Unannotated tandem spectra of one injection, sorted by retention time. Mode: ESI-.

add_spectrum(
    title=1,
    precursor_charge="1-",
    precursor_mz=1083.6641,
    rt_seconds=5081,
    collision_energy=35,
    Mz=[1025.6567,946.4080,749.7526,965.0927,787.9910,1040.2556,505.5490,802.5753,756.7855,958.2546,945.8021,506.4031,565.1943,875.7668,1022.2786,580.3884,1066.5605,663.4216,618.9141,397.2894],
    ab=[1000,747,525,506,426,382,232,152,147,141,136,129,116,111,110,98,95,77,72,72]
)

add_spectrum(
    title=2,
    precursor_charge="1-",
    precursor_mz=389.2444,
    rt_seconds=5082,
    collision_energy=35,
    Mz=[372.4111,371.7945,373.3520,346.1544,374.4071,302.2035,134.0535,236.0068,381.2870,164.0555,331.2827,358.4268,282.0827,318.3118,304.2079],
    ab=[1000,744,267,94,94,91,54,49,35,35,34,31,26,24,20]
)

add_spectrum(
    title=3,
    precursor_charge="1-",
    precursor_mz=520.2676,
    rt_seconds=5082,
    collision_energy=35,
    Mz=[434.2750,433.2057,503.4699,152.9281,502.2562,435.0502,485.3351],
    ab=[1000,203,64,57,42,26,25]
)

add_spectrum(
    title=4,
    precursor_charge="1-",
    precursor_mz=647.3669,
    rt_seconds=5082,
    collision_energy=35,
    Mz=[504.3976,601.3257,279.3030,605.2700,629.4201,603.4131,557.4371,373.2487],
    ab=[1000,59,56,41,41,39,29,23]
)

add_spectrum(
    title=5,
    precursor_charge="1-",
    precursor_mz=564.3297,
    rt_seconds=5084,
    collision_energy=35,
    Mz=[504.3672],
    ab=[1000]
)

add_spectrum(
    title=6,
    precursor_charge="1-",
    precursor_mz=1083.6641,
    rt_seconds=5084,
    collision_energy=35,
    Mz=[946.3513,947.4882,988.4531,905.9510,651.4055,892.4323,1066.2313,920.6484,800.3234,775.5686,1067.7808,945.4767,504.7771],
    ab=[1000,485,325,262,258,255,233,175,167,149,141,141,104]
)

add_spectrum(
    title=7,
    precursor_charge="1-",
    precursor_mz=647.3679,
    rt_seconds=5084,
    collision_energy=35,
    Mz=[504.3644,629.2292,601.2740,476.2460],
    ab=[1000,52,32,30]
)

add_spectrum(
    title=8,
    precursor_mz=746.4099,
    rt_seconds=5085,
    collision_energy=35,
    Mz=[702.4216,684.3754,739.3238,729.4785,728.4174,557.6260,305.0907,592.1375,465.2709,617.8303,315.0036,367.0690,618.6031,701.7873,428.4637,479.2135,601.3887,457.1031,452.3625,619.7789,700.0494,611.0877,724.7764,727.4572,493.7284,368.4548,657.9692,359.0693,279.3371,550.2687,674.4532,641.5961,492.4796],
    ab=[1000,994,626,395,394,365,361,331,291,291,287,281,245,237,230,206,202,193,173,173,171,152,139,138,101,95,94,90,82,62,61,56,31]
)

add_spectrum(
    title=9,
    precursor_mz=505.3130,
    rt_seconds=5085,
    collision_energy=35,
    Mz=[279.2786,280.2422,224.0939,242.1238],
    ab=[1000,403,24,20]
)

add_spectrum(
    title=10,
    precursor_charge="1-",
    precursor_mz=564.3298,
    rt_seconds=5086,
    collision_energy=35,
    Mz=[504.3699],
    ab=[1000]
)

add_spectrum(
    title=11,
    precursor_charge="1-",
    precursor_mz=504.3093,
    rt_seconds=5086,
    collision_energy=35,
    Mz=[279.2814,224.1430],
    ab=[1000,24]
)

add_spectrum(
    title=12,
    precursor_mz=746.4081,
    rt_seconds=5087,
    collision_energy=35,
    Mz=[684.4864,702.5413,728.6695,700.2476,701.6820,724.7685,618.1276,736.6494,683.0894,665.5478,718.3587,506.2791,403.3595,368.1030,504.4124,508.4487,619.1786,596.3835,701.0104,548.7857,657.3999,546.0048,714.4318,432.9644],
    ab=[1000,890,875,829,812,788,677,555,518,471,425,300,249,222,210,170,141,131,107,99,95,92,92,83]
)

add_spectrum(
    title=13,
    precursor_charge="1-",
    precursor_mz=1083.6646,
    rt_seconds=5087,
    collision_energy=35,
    Mz=[963.7838,946.9406,833.3612,965.5135,937.3253,1049.6318,1042.5524,1003.5510,839.7031,559.7990,947.6848],
    ab=[1000,581,511,205,181,151,116,87,62,56,45]
)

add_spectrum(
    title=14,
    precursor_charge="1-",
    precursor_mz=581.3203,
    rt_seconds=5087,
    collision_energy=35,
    Mz=[504.4150,535.1810,563.3657,433.4244,537.5289,499.1522,279.3115,536.4651,174.8922,341.2067,545.3214,441.2864,482.3767,525.1793,455.1814,510.2415,367.7716,164.9724,393.2906,520.5472,325.7693,518.5221,546.2055,284.8398,521.9786,562.6125,301.2634,564.3229,415.1914],
    ab=[1000,321,311,196,191,166,149,109,94,78,76,74,72,67,60,59,52,44,33,28,27,27,27,26,24,24,24,22,22]
)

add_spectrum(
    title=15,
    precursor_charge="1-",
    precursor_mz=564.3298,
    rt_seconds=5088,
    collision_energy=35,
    Mz=[504.3806,505.3846],
    ab=[1000,843]
)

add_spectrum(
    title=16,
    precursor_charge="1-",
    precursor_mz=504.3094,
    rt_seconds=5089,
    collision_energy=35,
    Mz=[279.2651,280.2535,242.1359,224.0535],
    ab=[1000,462,31,24]
)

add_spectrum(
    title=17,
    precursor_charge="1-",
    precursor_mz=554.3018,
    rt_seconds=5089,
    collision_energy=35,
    Mz=[504.3369,510.1727,526.2676,492.7352,197.1843,504.9861,286.2979,536.4538,494.5913,242.2745,522.2328,508.0443,510.8287],
    ab=[1000,84,65,58,52,43,42,37,37,35,33,24,21]
)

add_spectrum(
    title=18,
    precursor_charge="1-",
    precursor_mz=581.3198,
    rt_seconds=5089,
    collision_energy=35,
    Mz=[504.3151,499.2900,537.2001,279.1335,449.4479,551.2935,393.4208,505.0400,492.6891,562.9953,521.4561,437.4460,387.1935,270.9426,547.3335,395.4119,545.2986,519.5749,368.3750,313.3478],
    ab=[1000,162,120,112,85,68,61,58,54,51,48,37,30,29,28,25,24,23,23,21]
)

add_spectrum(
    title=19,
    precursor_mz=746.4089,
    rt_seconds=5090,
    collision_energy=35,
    Mz=[702.5482,700.2809,710.4653,311.7705,658.6373,724.7116,600.7979,673.7159,682.3024,701.4178,619.1672,489.4466,461.4926,403.3468,684.8025,493.4904,618.2868,729.5200,407.2796,439.4561,683.7042,657.3067,426.8579,617.5363,546.1296,596.2870,665.8334,709.5847,728.7416,475.4969,573.7683],
    ab=[1000,722,456,412,385,360,335,273,260,243,215,207,164,145,141,140,128,125,120,110,99,98,95,95,95,91,67,61,52,40,36]
)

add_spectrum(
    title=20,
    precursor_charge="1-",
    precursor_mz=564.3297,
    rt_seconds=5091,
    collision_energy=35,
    Mz=[504.3784,505.3887],
    ab=[1000,634]
)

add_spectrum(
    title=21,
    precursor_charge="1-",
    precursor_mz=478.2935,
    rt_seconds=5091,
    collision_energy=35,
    Mz=[281.2921],
    ab=[1000]
)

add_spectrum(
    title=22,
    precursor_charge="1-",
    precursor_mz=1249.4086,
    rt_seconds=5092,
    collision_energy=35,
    Mz=[919.2279,1111.4663,937.3258,623.4163,973.2196,607.2529,1084.9565,935.4980,1110.4340,1066.2852,930.1158,1189.3574,727.4031,503.2134,773.2968,817.2678,799.1235,635.2908,781.4193,814.9296,1056.8970,936.3612,622.1758,1128.5361,475.1939,1129.5754,755.1217,800.8737,918.4437,785.7281,461.5027,597.3348,938.4054,678.7925,951.7168,589.5352],
    ab=[1000,947,512,409,365,362,356,324,241,159,131,127,124,123,117,109,93,88,87,86,78,77,75,69,68,62,61,61,57,54,51,49,45,41,36,31]
)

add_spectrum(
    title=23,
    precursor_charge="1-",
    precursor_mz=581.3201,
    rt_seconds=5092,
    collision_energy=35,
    Mz=[504.3855,453.0330,563.6042,433.4548,253.0579,523.3197,559.4146,498.3971,463.3060,204.8848,481.4308,509.2517,501.4805,493.4070,535.5474,519.0217,451.0059,492.3386,497.1143,562.5422,537.3017,383.6792,286.7449,359.1930],
    ab=[1000,94,82,68,66,57,52,50,47,44,42,40,40,39,36,35,34,33,33,29,29,27,25,20]
)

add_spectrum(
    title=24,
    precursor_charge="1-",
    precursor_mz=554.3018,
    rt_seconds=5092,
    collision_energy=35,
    Mz=[504.3764,469.8034,494.5712,536.6079,474.5665,495.4428,509.9882],
    ab=[1000,82,56,43,25,24,23]
)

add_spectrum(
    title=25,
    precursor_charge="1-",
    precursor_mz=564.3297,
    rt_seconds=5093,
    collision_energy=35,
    Mz=[505.4035,504.4155],
    ab=[1000,526]
)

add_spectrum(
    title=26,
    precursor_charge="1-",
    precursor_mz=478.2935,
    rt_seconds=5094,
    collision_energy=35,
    Mz=[281.2844],
    ab=[1000]
)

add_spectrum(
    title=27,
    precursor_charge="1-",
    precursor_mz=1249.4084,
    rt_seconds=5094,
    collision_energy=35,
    Mz=[1111.3307,623.4213,919.4478,1110.2450,937.3638,727.3310,781.2369,1092.2852,936.3337,1129.5415,972.3972,1216.3103,935.1669,1085.4639,964.0410,817.3922,1084.6398,799.1440,1204.4019,773.3337,647.4011,960.4427,921.1332,475.2662,917.3101,1032.6552,1081.2878,501.3359,503.3503,1230.1323,973.4552,1056.2283],
    ab=[1000,388,359,315,217,143,139,115,111,106,102,101,72,71,60,54,50,49,44,44,39,38,38,36,34,31,31,30,27,23,22,20]
)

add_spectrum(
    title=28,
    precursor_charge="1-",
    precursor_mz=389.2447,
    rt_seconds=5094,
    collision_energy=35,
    Mz=[371.4151,373.4396,343.2655,374.3348,237.1314,345.3431],
    ab=[1000,111,68,22,22,22]
)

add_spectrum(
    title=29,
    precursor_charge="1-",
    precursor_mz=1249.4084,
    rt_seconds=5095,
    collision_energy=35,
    Mz=[1111.3149,781.2159,623.2490,919.1256,661.2368,937.4414,1112.5026,920.2743,727.2606,935.3416,607.3120,1129.5332,936.3649,817.3353,973.0410,799.2341,938.3932],
    ab=[1000,313,146,125,86,84,83,83,48,42,40,34,34,34,28,25,25]
)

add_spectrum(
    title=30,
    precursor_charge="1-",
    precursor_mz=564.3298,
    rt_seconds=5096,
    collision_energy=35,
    Mz=[506.4038,505.6885,504.3893],
    ab=[1000,311,77]
)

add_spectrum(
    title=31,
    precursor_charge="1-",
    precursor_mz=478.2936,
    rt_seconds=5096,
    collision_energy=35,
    Mz=[281.3389],
    ab=[1000]
)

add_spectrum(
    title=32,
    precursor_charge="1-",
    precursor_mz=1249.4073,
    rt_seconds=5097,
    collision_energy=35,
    Mz=[1111.3110,623.5162,919.2003,937.3484,781.1088,1112.1172,935.8119,1032.3383,607.2280,727.4050,973.5162,817.4235,781.7646,1204.1246,799.0081,988.4410,1179.9403,1092.9412,1129.3230,772.6841,1085.5110,1039.9978,1234.7705,928.3525,661.1167,936.4958,920.3572,1215.5867,786.9614,459.1393,1198.4878,1128.4312,635.3276,647.2490,485.4171,1097.3445],
    ab=[1000,560,419,363,305,253,245,183,171,165,158,156,135,132,116,97,80,78,77,66,62,60,58,53,46,39,36,35,33,31,31,29,28,23,23,20]
)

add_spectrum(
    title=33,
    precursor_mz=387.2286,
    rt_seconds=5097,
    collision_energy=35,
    Mz=[341.2475,371.4446,369.3612,359.7282,327.2976,283.0654,372.2793],
    ab=[1000,393,308,26,22,21,20]
)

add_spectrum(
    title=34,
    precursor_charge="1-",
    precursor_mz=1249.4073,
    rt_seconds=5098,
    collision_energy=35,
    Mz=[1111.3046,781.1881,1112.3834,919.0673,937.5057,623.4103,661.0955,920.0991,607.3727,817.4928,935.3241,1085.5835,1180.7742,624.4199,938.3761,1086.5426,781.9913],
    ab=[1000,280,97,93,76,70,56,50,35,28,26,26,24,23,22,21,20]
)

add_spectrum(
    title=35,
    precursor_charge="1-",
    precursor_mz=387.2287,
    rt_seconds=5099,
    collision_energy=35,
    Mz=[341.1581,371.3863,368.2948,343.4110,372.3998],
    ab=[1000,317,51,35,26]
)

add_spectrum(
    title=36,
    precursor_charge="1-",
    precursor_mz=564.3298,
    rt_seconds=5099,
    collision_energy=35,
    Mz=[506.4061,505.5677,504.5698],
    ab=[1000,171,107]
)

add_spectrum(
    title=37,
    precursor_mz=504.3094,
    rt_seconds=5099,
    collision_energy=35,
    Mz=[279.2856,224.1745],
    ab=[1000,24]
)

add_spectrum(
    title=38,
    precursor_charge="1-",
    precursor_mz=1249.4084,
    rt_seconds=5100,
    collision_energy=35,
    Mz=[1111.3267,781.2308,623.3822,919.1672,937.3469,1112.2599,920.1794,799.0356,936.3046,938.4930,661.3373,973.7494,817.1182,624.3345],
    ab=[1000,257,103,99,93,58,42,30,27,24,23,23,22,21]
)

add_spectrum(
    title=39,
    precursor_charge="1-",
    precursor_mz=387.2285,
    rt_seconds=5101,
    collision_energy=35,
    Mz=[341.2456,371.3486,369.3463,342.7103,283.0407,345.1514,368.4243,314.7270,372.4028],
    ab=[1000,210,125,82,25,23,22,21,20]
)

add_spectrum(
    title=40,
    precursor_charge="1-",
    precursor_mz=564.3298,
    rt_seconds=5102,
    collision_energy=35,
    Mz=[506.4692,505.5718,504.4728,520.1699],
    ab=[1000,282,119,24]
)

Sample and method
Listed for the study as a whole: Petroselinum crispum, blank sample
Acquired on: LTQ-FT (Thermo Fisher Scientific)
This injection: treatment: cultivation shelf grown, 34S labeled; cultivar: Paramount; organism: Petroselinum crispum; tissue: root
Dataset: LC-MS analysis of parsley
